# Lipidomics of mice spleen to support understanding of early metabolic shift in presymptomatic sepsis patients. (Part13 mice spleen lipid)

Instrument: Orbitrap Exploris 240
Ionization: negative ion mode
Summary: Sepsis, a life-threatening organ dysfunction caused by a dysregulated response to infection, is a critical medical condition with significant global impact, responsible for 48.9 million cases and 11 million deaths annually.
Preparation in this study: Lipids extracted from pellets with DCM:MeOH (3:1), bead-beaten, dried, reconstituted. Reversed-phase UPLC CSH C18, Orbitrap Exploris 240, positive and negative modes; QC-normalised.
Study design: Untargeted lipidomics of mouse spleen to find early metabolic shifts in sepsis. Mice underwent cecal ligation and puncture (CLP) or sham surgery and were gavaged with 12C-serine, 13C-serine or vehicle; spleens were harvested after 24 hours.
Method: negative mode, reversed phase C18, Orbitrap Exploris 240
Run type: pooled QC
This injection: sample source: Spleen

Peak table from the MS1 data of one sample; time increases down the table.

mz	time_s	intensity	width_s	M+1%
310.905	660	9.6e4	28	-
953.121	660	1.1e5	12	88
491.359	660	1.0e5	16	-
818.531	661	3.9e5	13	49
1073.166	661	1.7e5	9	63
1071.167	661	1.7e5	9	-
948.487	661	1.5e5	12	-
503.140	661	9.8e4	21	-
808.503	662	8.9e4	11	49
221.842	662	6.1e5	154	-
842.528	662	2.7e5	11	53
880.501	662	2.6e5	12	52
504.135	662	2.4e5	26	-
886.518	662	1.3e5	13	-
972.490	662	1.2e5	13	45
502.138	663	3.5e5	29	-
1072.167	663	1.7e5	9	-
910.518	663	1.1e5	14	42
223.839	664	1.2e5	148	-
904.502	664	1.8e5	13	52
512.166	664	1.8e5	23	-
352.854	666	1.8e5	3	-
271.921	666	1.4e5	39	-
204.974	666	1.3e5	152	-
261.892	666	2.7e5	154	-
858.581	667	2.8e5	13	52
780.564	668	1.3e5	15	50
1028.160	668	1.9e5	20	63
1025.161	669	3.1e5	21	96
664.308	669	1.6e5	10	35
920.554	669	1.6e5	15	-
1139.154	669	9.2e4	21	88
988.540	670	9.4e4	14	57
882.622	677	1.5e5	19	-
868.606	678	1.0e5	13	-
986.048	684	4.0e5	11	78
980.151	684	1.3e5	10	-
674.513	684	1.1e5	11	44
978.017	684	1.1e5	10	66
988.046	684	5.1e5	10	66
996.077	684	2.7e5	10	78
977.152	685	3.2e5	10	76
743.138	685	2.7e5	10	73
816.612	692	1.8e5	18	51
752.559	692	5.0e5	13	52
840.612	694	4.0e5	13	57
778.574	706	2.9e5	16	52
792.554	707	5.7e5	11	51
770.561	707	1.5e5	12	24
242.898	708	1.2e5	85	-
836.543	709	1.0e5	11	-
205.840	711	5.6e5	152	-
219.892	711	1.8e5	111	-
221.889	711	1.7e5	113	-
352.853	711	9.9e4	5	-
225.798	711	9.4e4	8	-
209.834	713	2.0e5	116	-
1028.159	713	1.2e5	18	-
263.889	714	2.0e5	154	-
444.106	715	9.1e4	107	-
820.537	715	9.0e4	12	-
880.501	716	4.5e5	11	49
882.622	716	4.2e5	13	59
257.819	716	2.3e5	154	-
492.109	717	2.7e5	33	28
886.518	717	2.3e5	12	49
416.074	717	1.1e5	46	-
848.511	717	9.7e4	10	73
496.103	717	8.9e4	27	-
948.488	717	2.6e5	12	55
1016.475	717	1.3e5	12	53
1010.459	717	1.2e5	11	52
418.071	717	9.6e4	108	-
819.534	718	3.2e5	12	-
808.502	718	1.4e5	12	-
255.822	719	2.3e5	154	-
229.920	720	3.1e5	148	-
352.853	720	2.6e5	3	-
231.918	720	2.4e5	143	-
205.988	720	1.3e5	3	-
420.841	720	1.1e5	3	-
307.936	720	9.0e4	3	-
816.612	723	1.5e5	15	-
829.643	724	2.2e5	15	59
702.544	724	2.0e5	16	-
844.546	724	1.1e5	11	56
700.310	724	9.1e4	11	40
871.615	724	9.0e4	11	-
1100.089	725	1.3e5	10	-
1103.086	725	9.3e4	10	-
1012.201	725	3.6e5	11	96
1079.187	725	2.9e5	11	78
1003.169	725	1.2e5	11	63
780.554	726	1.9e5	11	53
1028.191	726	1.5e5	9	95
703.547	726	1.0e5	12	28
259.816	726	9.1e4	152	-
1102.088	726	1.4e5	10	-
1101.090	726	1.2e5	9	-
1138.064	726	9.1e4	11	74
1011.200	727	3.8e5	11	-
726.544	727	2.1e5	24	50
1127.169	727	1.0e5	13	110
1002.172	727	9.4e4	9	-
965.194	728	1.2e5	15	97
936.548	729	1.1e5	13	-
874.578	730	1.9e5	14	53
1026.162	732	2.2e5	15	98
239.949	734	6.8e5	3	-
215.868	734	5.8e5	143	-
225.897	734	5.3e5	3	-
352.853	734	3.9e5	3	-
231.931	734	3.9e5	3	-
217.866	734	3.6e5	145	-
205.988	734	2.4e5	3	-
241.946	734	2.3e5	3	-
303.939	734	1.9e5	126	-
227.894	734	1.9e5	3	-
313.968	734	1.7e5	44	-
361.889	734	1.5e5	4	-
305.936	734	1.3e5	103	-
307.936	734	1.1e5	3	-
420.841	734	9.0e4	3	-
1025.162	734	2.3e5	14	-
201.802	737	9.1e4	118	-
288.936	750	2.3e5	176	-
726.544	750	4.6e5	13	47
754.566	750	1.1e5	12	-
991.631	752	8.8e4	12	53
1048.123	752	5.1e5	12	63
1036.095	752	3.0e5	12	64
1034.097	752	1.9e5	13	-
985.616	752	1.4e5	13	67
1059.154	752	1.3e5	10	46
1066.185	752	1.2e5	8	-
1064.187	752	1.2e5	10	-
845.630	752	9.9e4	13	66
1056.154	753	6.1e5	10	64
753.563	753	3.9e5	13	-
341.049	753	2.7e5	154	-
923.646	753	2.6e5	14	56
1025.161	753	1.7e5	11	101
900.594	753	1.6e5	25	53
1141.146	753	9.0e4	13	65
1047.125	754	6.1e5	13	-
1054.155	754	5.4e5	11	83
1065.187	754	1.2e5	9	-
1035.099	755	1.6e5	12	-
829.643	756	1.9e5	13	42
434.872	758	1.2e5	158	-
778.574	760	1.9e5	14	54
1062.065	762	1.1e5	9	-
570.846	763	1.2e5	120	-
440.889	764	2.1e5	183	-
1084.169	765	1.7e5	12	-
1003.170	766	4.0e5	12	69
1090.060	766	1.9e5	12	83
1002.172	766	3.4e5	13	-
1092.058	766	2.5e5	13	78
1102.087	767	4.0e5	12	71
1100.088	767	3.2e5	12	-
352.853	767	1.0e5	3	-
894.156	767	9.7e4	13	-
1079.187	768	6.6e5	12	95
863.560	768	1.6e5	12	-
1001.171	768	3.4e5	11	-
924.527	768	1.7e5	13	59
895.154	768	9.3e4	13	54
1028.191	769	2.8e5	12	95
893.155	769	1.1e5	14	-
992.514	769	1.1e5	14	56
930.545	769	9.4e4	11	-
862.557	770	3.1e5	13	-
508.876	770	1.2e5	130	-
502.859	770	1.1e5	158	-
207.837	772	5.5e5	152	-
220.814	774	1.0e5	29	-
610.541	775	3.8e5	13	43
600.513	776	1.6e5	12	44
627.532	776	9.9e4	13	59
372.901	778	1.8e5	182	-
242.898	779	1.0e5	32	-
908.638	781	1.1e5	15	71
1102.087	783	6.0e5	7	64
1110.117	783	2.2e5	7	88
1090.059	783	2.1e5	7	93
1028.192	783	5.5e5	6	87
1100.088	783	5.0e5	7	87
1092.058	783	3.6e5	6	64
1001.171	783	3.5e5	8	98
299.866	783	1.3e5	150	-
1152.021	783	1.0e5	5	69
218.817	783	1.0e5	28	-
294.885	783	9.9e4	162	-
1003.170	784	4.4e5	7	71
718.538	784	2.1e5	8	49
875.144	785	5.3e5	7	87
728.559	785	2.1e5	8	50
879.141	785	1.3e5	7	34
297.869	785	1.3e5	130	-
